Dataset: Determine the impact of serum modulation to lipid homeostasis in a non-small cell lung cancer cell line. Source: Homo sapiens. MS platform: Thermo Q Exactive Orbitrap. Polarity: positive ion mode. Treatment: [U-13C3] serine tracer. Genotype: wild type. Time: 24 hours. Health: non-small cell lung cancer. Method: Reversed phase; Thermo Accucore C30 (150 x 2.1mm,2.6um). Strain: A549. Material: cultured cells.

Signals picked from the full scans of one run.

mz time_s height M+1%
906.672 1409 9.4e4 -
763.415 1409 8.7e4 -
925.270 1409 7.9e4 -
516.292 1410 1.1e5 -
852.249 1410 8.3e4 -
834.699 1410 6.0e5 51
974.816 1410 5.6e5 75
917.699 1410 2.9e5 67
542.390 1410 9.4e4 -
848.515 1410 8.9e4 -
817.719 1411 8.6e4 -
843.806 1411 8.0e4 -
938.806 1411 8.8e4 -
839.785 1412 9.9e4 53
1129.315 1413 6.0e5 80
1128.815 1413 2.4e5 -
877.724 1413 1.6e5 -
787.678 1413 1.5e5 46
411.093 1413 1.0e5 -
579.514 1414 8.1e4 -
1001.835 1414 2.1e5 -
824.771 1416 8.9e4 -
482.447 1421 8.4e4 -
301.058 1421 8.4e4 -
523.452 1421 8.2e4 -
1166.824 1421 5.9e5 79
886.785 1422 2.2e5 -
1165.325 1422 1.3e5 222
971.746 1422 8.7e4 64
928.810 1422 7.7e4 -
929.755 1423 6.0e5 66
1167.324 1423 5.0e5 92
1166.325 1423 4.3e5 -
919.713 1423 1.0e5 92
945.730 1424 1.7e5 71
887.788 1424 1.4e5 -
1027.851 1424 1.3e5 -
878.728 1424 8.1e4 -
630.622 1424 8.6e4 -
930.789 1424 7.8e4 -
